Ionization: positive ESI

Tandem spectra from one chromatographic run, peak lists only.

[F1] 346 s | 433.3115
1. 100.0467 <484>
2. 283.2871 <640>
3. 331.1878 <609>
4. 338.2241 <484>
5. 381.3258 <468>
6. 410.7509 <625>
7. 411.4005 <625>
8. 413.3069 <500>
9. 415.3752 <531>
10. 431.2844 <999>

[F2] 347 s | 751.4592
1. 177.1137 <180>
2. 184.0722 <261>
3. 287.1476 <153>
4. 325.3208 <290>
5. 326.3269 <176>
6. 537.3749 <144>
7. 748.4113 <144>
8. 749.4453 <336>
9. 749.4962 <163>
10. 751.4589 <999>

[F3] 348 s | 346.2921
1. 110.1045 <97>
2. 151.1194 <82>
3. 213.1873 <102>
4. 280.2705 <87>
5. 282.2769 <269>
6. 283.2827 <997>
7. 301.2907 <87>
8. 327.3123 <171>
9. 328.2848 <410>
10. 344.3355 <999>

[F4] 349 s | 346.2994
1. 94.9799 <69>
2. 101.0576 <76>
3. 121.0993 <86>
4. 254.2848 <88>
5. 282.2794 <177>
6. 283.2822 <999>
7. 284.2798 <88>
8. 328.2767 <86>
9. 328.3095 <204>
10. 344.3347 <577>

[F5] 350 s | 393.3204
1. 113.0680 <199>
2. 133.1033 <119>
3. 137.1348 <95>
4. 189.1650 <80>
5. 207.1805 <86>
6. 249.1489 <86>
7. 282.2717 <140>
8. 331.9577 <80>
9. 391.2441 <107>
10. 393.3211 <999>

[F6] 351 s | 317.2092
1. 93.0644 <50>
2. 115.0356 <69>
3. 121.0984 <46>
4. 209.2017 <61>
5. 240.2423 <46>
6. 266.1744 <50>
7. 272.1164 <48>
8. 284.1608 <54>
9. 298.2987 <73>
10. 317.2060 <999>

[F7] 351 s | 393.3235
1. 107.0862 <33>
2. 149.1351 <30>
3. 156.1171 <30>
4. 166.1005 <33>
5. 245.0640 <30>
6. 282.2800 <42>
7. 308.0857 <33>
8. 349.2964 <125>
9. 391.2469 <35>
10. 393.3225 <999>

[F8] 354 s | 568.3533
1. 89.0617 <63>
2. 113.0695 <60>
3. 117.0691 <65>
4. 133.0840 <92>
5. 177.1144 <137>
6. 307.2639 <538>
7. 308.2655 <96>
8. 565.3589 <60>
9. 566.4061 <62>
10. 568.3510 <999>

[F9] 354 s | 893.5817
1. 227.1250 <14>
2. 307.2672 <23>
3. 325.3225 <36>
4. 326.3205 <13>
5. 337.2036 <10>
6. 780.4933 <13>
7. 889.6281 <32>
8. 891.5052 <13>
9. 891.6522 <13>
10. 893.5817 <999>

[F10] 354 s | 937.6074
1. 307.2608 <18>
2. 308.2617 <28>
3. 325.3184 <18>
4. 326.3260 <18>
5. 639.3486 <27>
6. 823.4954 <19>
7. 933.6569 <44>
8. 934.5853 <13>
9. 934.6552 <16>
10. 937.6075 <999>

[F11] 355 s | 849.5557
1. 307.2599 <22>
2. 308.2608 <30>
3. 325.3205 <81>
4. 551.3077 <27>
5. 735.4458 <32>
6. 810.5641 <16>
7. 845.5977 <27>
8. 846.5168 <18>
9. 846.5428 <19>
10. 849.5542 <999>

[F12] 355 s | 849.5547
1. 184.0742 <30>
2. 307.2621 <18>
3. 308.2629 <18>
4. 325.3251 <56>
5. 326.3230 <27>
6. 735.4465 <21>
7. 845.6013 <53>
8. 846.5508 <19>
9. 846.6103 <46>
10. 849.5543 <999>

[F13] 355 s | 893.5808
1. 325.3247 <46>
2. 387.2864 <13>
3. 595.3313 <14>
4. 667.3475 <16>
5. 779.4555 <13>
6. 889.6489 <17>
7. 890.5563 <14>
8. 890.6245 <12>
9. 891.6332 <12>
10. 893.5806 <999>

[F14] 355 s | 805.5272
1. 184.0703 <17>
2. 307.2622 <32>
3. 308.2709 <22>
4. 325.3208 <34>
5. 433.1928 <24>
6. 691.4238 <24>
7. 801.5806 <25>
8. 802.4961 <19>
9. 803.4650 <31>
10. 805.5280 <999>

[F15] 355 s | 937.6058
1. 307.2628 <29>
2. 308.2636 <42>
3. 325.3210 <26>
4. 515.2941 <15>
5. 823.5089 <13>
6. 824.5021 <13>
7. 933.5673 <24>
8. 933.6552 <54>
9. 935.6613 <24>
10. 937.6059 <999>

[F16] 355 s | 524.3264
1. 89.0590 <135>
2. 133.0877 <85>
3. 156.0746 <228>
4. 184.0745 <86>
5. 185.0724 <145>
6. 307.2645 <481>
7. 308.2670 <186>
8. 521.3207 <359>
9. 522.3485 <121>
10. 524.3240 <999>

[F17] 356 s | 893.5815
1. 307.2631 <43>
2. 325.3223 <39>
3. 595.3351 <15>
4. 779.4747 <33>
5. 889.6297 <48>
6. 890.5846 <16>
7. 890.6244 <19>
8. 891.5560 <16>
9. 891.6268 <18>
10. 893.5825 <999>

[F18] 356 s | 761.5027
1. 133.0853 <52>
2. 191.1105 <30>
3. 309.2747 <26>
4. 325.3211 <42>
5. 403.2796 <34>
6. 757.5495 <28>
7. 758.5380 <31>
8. 759.1457 <38>
9. 759.4057 <38>
10. 761.5020 <999>

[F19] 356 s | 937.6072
1. 307.2626 <40>
2. 308.2640 <40>
3. 309.2796 <33>
4. 325.3189 <41>
5. 326.3241 <53>
6. 393.3265 <25>
7. 427.2486 <29>
8. 823.4970 <29>
9. 933.6532 <57>
10. 937.6066 <999>

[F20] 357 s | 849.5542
1. 307.2686 <32>
2. 325.3229 <132>
3. 551.3074 <15>
4. 735.4598 <28>
5. 845.5217 <28>
6. 845.5854 <52>
7. 846.6079 <39>
8. 847.4828 <19>
9. 847.5413 <21>
10. 849.5547 <999>

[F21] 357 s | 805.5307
1. 307.2643 <25>
2. 308.2712 <40>
3. 309.2616 <18>
4. 325.3201 <44>
5. 691.4253 <30>
6. 801.5107 <21>
7. 801.5726 <18>
8. 802.4894 <38>
9. 803.4903 <26>
10. 805.5272 <999>

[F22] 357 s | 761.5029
1. 89.0604 <44>
2. 177.1010 <26>
3. 179.0993 <37>
4. 184.0744 <24>
5. 307.2646 <25>
6. 463.2515 <28>
7. 647.4005 <29>
8. 757.4738 <34>
9. 759.4294 <49>
10. 761.4991 <999>

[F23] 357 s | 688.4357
1. 89.0600 <75>
2. 133.0818 <92>
3. 177.1148 <191>
4. 257.2495 <75>
5. 325.3215 <124>
6. 677.9426 <72>
7. 685.4174 <72>
8. 685.9480 <284>
9. 686.4570 <328>
10. 688.4307 <999>

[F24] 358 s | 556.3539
1. 89.0608 <135>
2. 133.0857 <248>
3. 177.1112 <105>
4. 188.1019 <84>
5. 537.3425 <75>
6. 553.8421 <75>
7. 554.3594 <89>
8. 554.4069 <67>
9. 554.6667 <57>
10. 556.3503 <999>

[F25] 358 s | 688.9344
1. 133.0829 <148>
2. 177.1134 <130>
3. 210.1167 <119>
4. 289.1542 <105>
5. 325.3257 <115>
6. 685.9529 <252>
7. 686.4487 <260>
8. 686.9473 <139>
9. 687.4201 <176>
10. 688.9318 <999>

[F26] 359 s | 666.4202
1. 89.0601 <64>
2. 117.0896 <63>
3. 133.0853 <105>
4. 161.1179 <50>
5. 177.1127 <121>
6. 221.1352 <68>
7. 663.4193 <53>
8. 663.9343 <367>
9. 664.4362 <241>
10. 666.4175 <999>

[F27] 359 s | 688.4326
1. 89.0583 <75>
2. 133.0862 <114>
3. 166.0911 <39>
4. 254.1448 <40>
5. 655.9203 <57>
6. 677.4468 <60>
7. 677.9317 <54>
8. 685.9543 <344>
9. 686.4598 <192>
10. 688.4289 <999>

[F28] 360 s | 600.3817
1. 133.0868 <191>
2. 177.1128 <118>
3. 221.1376 <82>
4. 276.1522 <58>
5. 589.3876 <48>
6. 589.8834 <43>
7. 597.3646 <127>
8. 597.8895 <140>
9. 598.3935 <167>
10. 600.3776 <999>

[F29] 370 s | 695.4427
1. 89.0574 <52>
2. 133.0846 <116>
3. 177.1132 <124>
4. 232.1234 <35>
5. 265.1620 <38>
6. 684.4454 <60>
7. 684.9476 <75>
8. 692.9581 <314>
9. 693.4705 <806>
10. 695.4384 <999>

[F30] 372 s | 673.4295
1. 89.0585 <100>
2. 133.0852 <88>
3. 177.1132 <44>
4. 221.1386 <39>
5. 265.1660 <29>
6. 662.4346 <39>
7. 670.4074 <42>
8. 670.9491 <191>
9. 671.4465 <215>
10. 673.4258 <999>

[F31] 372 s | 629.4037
1. 89.0588 <107>
2. 133.0854 <131>
3. 177.1118 <82>
4. 199.1257 <38>
5. 221.1384 <60>
6. 618.4083 <46>
7. 626.3888 <61>
8. 626.9216 <174>
9. 627.4221 <130>
10. 629.3988 <999>

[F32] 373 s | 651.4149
1. 89.0589 <92>
2. 133.0848 <103>
3. 155.0989 <42>
4. 177.1124 <51>
5. 199.1234 <35>
6. 640.4139 <36>
7. 648.4066 <63>
8. 648.9302 <179>
9. 649.4411 <233>
10. 651.4111 <999>

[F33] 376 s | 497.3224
1. 85.1020 <77>
2. 89.0604 <132>
3. 133.0849 <160>
4. 177.1120 <132>
5. 184.0708 <64>
6. 221.1386 <57>
7. 282.2791 <67>
8. 494.3121 <63>
9. 494.8104 <75>
10. 497.3192 <999>

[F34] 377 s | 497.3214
1. 89.0579 <141>
2. 133.0845 <153>
3. 155.0992 <56>
4. 177.1131 <97>
5. 221.1387 <56>
6. 395.2234 <41>
7. 486.3287 <40>
8. 494.3121 <116>
9. 494.8135 <88>
10. 497.3189 <999>

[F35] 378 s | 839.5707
1. 89.0585 <5>
2. 133.0859 <12>
3. 177.1137 <10>
4. 184.0703 <6>
5. 472.3022 <8>
6. 835.6166 <27>
7. 836.6146 <12>
8. 837.5554 <35>
9. 839.5703 <999>

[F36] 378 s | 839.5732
1. 177.1136 <5>
2. 184.0719 <5>
3. 393.3069 <7>
4. 835.6213 <30>
5. 836.5577 <6>
6. 836.6221 <12>
7. 837.5552 <33>
8. 837.6454 <6>
9. 839.5710 <999>

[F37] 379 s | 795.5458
1. 89.0587 <10>
2. 133.0869 <9>
3. 407.3246 <9>
4. 646.4286 <6>
5. 774.5706 <8>
6. 791.5126 <6>
7. 791.5890 <17>
8. 792.5904 <7>
9. 793.5205 <57>
10. 795.5448 <999>

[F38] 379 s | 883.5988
1. 177.1113 <7>
2. 825.5532 <5>
3. 879.6348 <24>
4. 880.6428 <22>
5. 881.5798 <14>
6. 881.6552 <8>
7. 883.5968 <999>

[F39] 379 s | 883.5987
1. 177.1147 <8>
2. 503.3499 <6>
3. 879.6479 <34>
4. 880.5373 <6>
5. 880.6443 <27>
6. 881.5675 <15>
7. 883.5965 <999>

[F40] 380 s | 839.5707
1. 89.0605 <7>
2. 835.6183 <24>
3. 836.6017 <10>
4. 836.6229 <9>
5. 837.5590 <17>
6. 837.6143 <8>
7. 839.5707 <999>

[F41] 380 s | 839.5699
1. 89.0586 <10>
2. 184.0720 <6>
3. 781.5306 <6>
4. 835.6188 <27>
5. 836.6149 <9>
6. 837.5546 <16>
7. 839.5697 <999>

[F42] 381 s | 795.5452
1. 407.3277 <8>
2. 791.5946 <19>
3. 792.5901 <12>
4. 793.5284 <10>
5. 795.5445 <999>

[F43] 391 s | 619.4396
1. 540.0051 <15>
2. 619.4393 <999>

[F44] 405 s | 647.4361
1. 117.0897 <22>
2. 137.0971 <16>
3. 184.0739 <58>
4. 270.3163 <41>
5. 388.3001 <21>
6. 419.2195 <19>
7. 459.3422 <17>
8. 644.4258 <17>
9. 644.4786 <18>
10. 647.4341 <999>

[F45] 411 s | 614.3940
1. 133.0823 <66>
2. 164.1108 <59>
3. 229.1564 <53>
4. 281.1593 <45>
5. 295.1892 <52>
6. 611.3846 <91>
7. 611.9094 <88>
8. 612.3670 <74>
9. 612.4109 <121>
10. 614.3944 <999>

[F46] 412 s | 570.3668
1. 89.0573 <50>
2. 133.0851 <104>
3. 188.1036 <47>
4. 199.1269 <41>
5. 461.2698 <44>
6. 559.8695 <38>
7. 567.8849 <99>
8. 568.3497 <40>
9. 568.3900 <47>
10. 570.3654 <999>

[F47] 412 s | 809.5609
1. 127.0356 <20>
2. 157.0752 <21>
3. 184.0764 <33>
4. 291.1944 <18>
5. 805.4906 <28>
6. 805.5706 <26>
7. 806.8842 <20>
8. 807.4599 <20>
9. 807.5325 <24>
10. 809.5604 <999>

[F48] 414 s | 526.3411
1. 89.0598 <69>
2. 133.0840 <69>
3. 188.1032 <21>
4. 254.1480 <21>
5. 310.3077 <21>
6. 515.3466 <25>
7. 523.3272 <26>
8. 523.8458 <28>
9. 524.4359 <42>
10. 526.3411 <999>

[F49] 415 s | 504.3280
1. 89.0611 <69>
2. 133.0861 <78>
3. 177.1112 <58>
4. 232.1286 <43>
5. 493.3410 <39>
6. 501.3425 <95>
7. 501.3714 <138>
8. 501.8219 <32>
9. 502.3790 <91>
10. 504.3278 <999>

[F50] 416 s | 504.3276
1. 89.0588 <44>
2. 133.0848 <83>
3. 177.1137 <53>
4. 232.1331 <31>
5. 395.2219 <55>
6. 501.3700 <210>
7. 501.8416 <35>
8. 502.3507 <102>
9. 502.3827 <96>
10. 504.3280 <999>

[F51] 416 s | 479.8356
1. 89.0582 <752>
2. 130.0936 <328>
3. 133.0845 <514>
4. 166.0881 <278>
5. 177.1110 <270>
6. 210.1160 <578>
7. 373.2152 <497>
8. 373.7158 <432>
9. 377.2162 <272>
10. 471.3280 <999>

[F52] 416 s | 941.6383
1. 89.0602 <9>
2. 133.0918 <11>
3. 384.3033 <7>
4. 531.3738 <10>
5. 937.6938 <34>
6. 938.6850 <18>
7. 939.5076 <7>
8. 939.6309 <12>
9. 939.6724 <11>
10. 941.6398 <999>

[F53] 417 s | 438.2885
1. 85.1019 <29>
2. 89.0592 <66>
3. 133.0851 <81>
4. 155.1043 <29>
5. 157.0941 <23>
6. 177.1135 <52>
7. 435.2789 <21>
8. 435.3481 <23>
9. 435.7814 <36>
10. 438.2878 <999>

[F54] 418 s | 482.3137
1. 89.0608 <55>
2. 133.0844 <49>
3. 144.0776 <22>
4. 177.1119 <38>
5. 210.1166 <36>
6. 471.8310 <22>
7. 479.2964 <49>
8. 479.3422 <31>
9. 479.7999 <24>
10. 482.3137 <999>

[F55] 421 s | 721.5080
1. 718.5588 <10>
2. 721.5074 <999>

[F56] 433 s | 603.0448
1. 89.0590 <106>
2. 133.0851 <105>
3. 166.0899 <39>
4. 177.1141 <61>
5. 188.1008 <33>
6. 595.3860 <54>
7. 600.7028 <46>
8. 601.0450 <135>
9. 601.3927 <83>
10. 603.0428 <999>

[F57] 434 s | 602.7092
1. 89.0591 <116>
2. 133.0866 <84>
3. 166.0912 <32>
4. 177.1125 <78>
5. 188.1038 <56>
6. 254.1390 <31>
7. 595.3773 <49>
8. 595.7126 <38>
9. 601.0483 <86>
10. 602.7081 <999>

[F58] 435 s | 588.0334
1. 89.0584 <64>
2. 133.0858 <100>
3. 166.0901 <31>
4. 177.1125 <50>
5. 188.1032 <43>
6. 210.1164 <46>
7. 235.7976 <33>
8. 586.0251 <43>
9. 586.3793 <86>
10. 588.0327 <999>

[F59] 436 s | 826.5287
1. 89.0593 <33>
2. 133.0836 <25>
3. 177.1109 <28>
4. 283.2625 <73>
5. 815.5286 <16>
6. 822.5403 <17>
7. 823.5695 <44>
8. 824.0494 <180>
9. 824.5504 <183>
10. 826.5273 <999>

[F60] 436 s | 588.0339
1. 89.0596 <85>
2. 133.0849 <59>
3. 166.0901 <48>
4. 177.1120 <130>
5. 210.1161 <74>
6. 580.7042 <59>
7. 585.4306 <72>
8. 586.0289 <65>
9. 586.3792 <124>
10. 588.0321 <999>
